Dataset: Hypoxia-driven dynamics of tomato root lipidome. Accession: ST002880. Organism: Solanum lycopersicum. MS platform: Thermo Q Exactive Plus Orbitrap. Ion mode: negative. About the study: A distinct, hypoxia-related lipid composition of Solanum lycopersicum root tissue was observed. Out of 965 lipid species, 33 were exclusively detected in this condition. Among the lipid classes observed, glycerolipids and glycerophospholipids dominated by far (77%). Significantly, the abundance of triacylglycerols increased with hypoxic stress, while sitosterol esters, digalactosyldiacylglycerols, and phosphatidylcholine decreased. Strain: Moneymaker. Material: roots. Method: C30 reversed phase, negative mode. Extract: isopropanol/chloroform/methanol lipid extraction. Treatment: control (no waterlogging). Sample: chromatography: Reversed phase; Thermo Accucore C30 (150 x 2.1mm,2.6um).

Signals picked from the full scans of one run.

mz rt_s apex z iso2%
639.457 871 1.1e5 1 -
721.426 874 3.4e5 1 12
854.593 874 2.0e5 1 15
862.439 875 1.1e5 - -
715.140 875 1.0e5 - -
714.593 875 8.7e4 1 -
675.421 876 6.4e5 1 11
814.434 877 2.0e5 1 -
863.438 877 1.9e5 1 22
715.129 878 1.0e5 1 -
223.028 878 8.4e4 - -
165.040 879 3.6e5 1 8
239.060 879 2.2e5 - -
313.079 879 2.2e5 1 15
747.519 880 5.3e5 1 15
585.410 882 4.6e5 1 8
631.416 882 9.6e4 1 -
112.980 882 8.3e4 - -
539.438 884 2.2e5 1 -
773.535 886 2.2e5 1 -
861.551 889 3.7e5 1 15
113.023 889 1.3e5 - -
800.545 890 1.8e5 1 -
326.063 892 8.0e5 1 8
327.055 892 4.0e5 1 -
179.028 892 1.2e5 - -
339.038 892 8.2e4 - -
828.577 893 6.9e5 1 15
975.627 893 3.3e5 1 20
178.044 893 1.4e5 - -
162.024 893 1.1e5 - -
811.559 895 1.2e5 1 -
849.550 896 2.6e5 1 17
112.945 896 1.4e5 - -
987.626 898 1.5e5 1 19
112.980 898 1.4e5 - -
804.577 898 1.1e5 1 23
113.024 900 9.8e4 - -
133.922 901 5.2e5 - -
114.933 901 3.9e5 - -
708.546 903 1.7e5 - -
443.353 905 3.9e5 1 -
146.922 905 3.3e5 - -
741.468 905 1.4e5 1 19
158.981 905 9.8e4 - -
115.923 905 9.1e4 - -
761.457 905 8.5e4 1 -
130.928 906 2.7e5 - -
715.452 906 2.4e5 1 15
837.574 906 2.3e5 1 18
112.980 906 1.6e5 - -
786.529 906 1.1e5 1 -
133.922 908 6.4e5 - -
766.540 908 5.5e5 1 16
158.968 908 1.2e5 - -
115.915 908 1.2e5 - -
439.052 909 4.0e5 1 9
134.921 909 1.8e5 - -
201.859 909 1.6e5 - -
226.978 909 1.5e5 - -
342.855 909 1.4e5 - -
256.906 909 1.3e5 - -
173.925 909 1.2e5 - -
116.924 909 1.0e5 - -
260.899 909 8.2e4 - -
200.858 911 7.8e5 - -
101.932 911 5.6e5 - -
117.918 911 5.5e5 - -
114.933 911 5.4e5 - -
142.928 911 5.2e5 - -
259.901 911 2.8e5 1 -
199.850 911 2.2e5 - -
303.899 911 2.0e5 - -
115.924 911 1.2e5 - -
115.916 911 1.1e5 - -
160.990 911 9.3e4 - -
159.038 911 8.4e4 - -
146.922 913 3.0e5 - -
585.410 913 2.3e5 1 -
643.179 913 2.0e5 - -
336.856 913 1.5e5 - -
485.042 913 1.5e5 1 -
158.982 913 1.2e5 - -
115.879 913 1.2e5 - -
334.855 913 1.1e5 - -
158.909 913 1.0e5 - -
333.856 913 9.1e4 - -
116.932 913 8.5e4 - -
330.857 913 8.4e4 - -
198.864 913 8.1e4 - -
134.893 917 5.1e5 - -
136.890 917 1.8e5 - -
726.498 917 9.5e4 - -
599.426 919 1.6e5 1 -
877.454 919 1.2e5 1 -
612.522 919 9.8e4 1 -
828.450 921 9.3e4 1 -
773.534 922 1.3e5 1 -
770.535 924 8.1e4 1 -
778.561 925 1.1e5 1 -
740.524 927 8.8e5 1 12
567.382 927 3.7e5 1 32
702.509 927 2.1e5 1 -
951.514 927 1.6e5 1 32
133.922 929 5.7e5 - -
761.534 929 3.1e5 1 12
954.660 929 1.3e5 1 -
766.540 929 1.2e5 - -
157.900 929 1.2e5 - -
937.611 929 1.2e5 1 -
131.060 930 2.2e5 1 -
582.511 930 1.6e5 1 -
927.658 932 1.2e5 1 -
754.540 933 5.6e5 1 12
411.385 933 3.7e5 1 -
627.457 935 1.2e5 - -
653.473 935 1.0e5 1 -
523.356 937 1.0e5 1 30
867.545 937 8.2e4 1 -
112.980 938 1.6e5 - -
842.592 938 1.6e5 1 -
601.344 943 5.3e5 1 57
499.373 943 3.7e5 1 -
963.627 943 3.6e5 1 18
146.922 943 3.1e5 1 -
113.023 943 2.0e5 - -
843.651 943 9.1e4 1 -
825.574 945 2.7e5 1 18
182.988 945 1.4e5 - -
115.959 945 9.7e4 - -
145.930 946 6.6e5 - -
128.927 946 3.1e5 - -
130.928 946 3.1e5 - -
146.938 946 1.1e5 - -
134.921 949 1.8e5 - -
112.945 949 1.7e5 - -
158.909 949 9.6e4 - -
112.980 953 1.9e5 - -
118.923 954 7.0e5 - -
439.052 954 4.0e5 - -
627.457 954 2.2e5 1 -
146.927 954 1.6e5 - -
115.960 954 1.3e5 - -
144.928 954 8.0e4 - -
115.924 956 1.6e5 - -
158.981 956 1.4e5 - -
989.642 957 1.5e5 1 -
659.425 957 1.3e5 1 -
812.545 957 1.2e5 1 -
133.922 959 7.9e5 - -
485.042 959 1.3e5 1 -
690.508 959 9.2e4 - -
644.181 959 9.1e4 - -
407.169 959 8.8e4 - -
100.925 961 4.8e5 - -
749.534 961 3.4e5 1 -
303.899 961 3.3e5 1 -
160.917 961 2.6e5 - -
134.921 961 2.5e5 - -
102.931 961 2.0e5 - -
335.856 961 1.2e5 - -
210.916 961 1.1e5 - -
330.857 961 1.0e5 - -
417.876 961 8.6e4 - -
274.896 961 8.2e4 - -
134.893 962 6.8e5 - -
118.926 962 3.9e5 - -
201.858 962 2.5e5 - -
113.023 962 2.2e5 - -
213.910 962 2.2e5 - -
336.856 962 2.1e5 1 42
115.960 962 1.5e5 - -
334.855 962 1.4e5 - -
333.856 962 1.4e5 - -
198.864 962 1.3e5 - -
159.040 962 1.2e5 - -
144.959 962 9.6e4 - -
144.928 962 8.8e4 - -
142.928 964 6.5e5 - -
114.933 964 6.2e5 - -
259.901 964 4.1e5 - -
256.906 964 1.9e5 - -
115.915 964 1.7e5 - -
119.923 964 1.1e5 - -
260.899 964 9.4e4 - -
332.855 964 8.0e4 - -
133.922 965 8.4e5 - -
130.928 965 3.5e5 - -
199.850 965 3.5e5 - -
226.978 965 2.4e5 - -
136.890 965 2.1e5 - -
599.425 965 1.6e5 1 -
157.900 965 1.5e5 - -
116.924 965 1.0e5 - -
160.934 965 9.6e4 - -
158.969 965 9.0e4 - -
147.920 967 2.4e5 - -
117.924 967 2.0e5 - -
613.441 967 1.3e5 1 -
118.931 967 1.2e5 - -
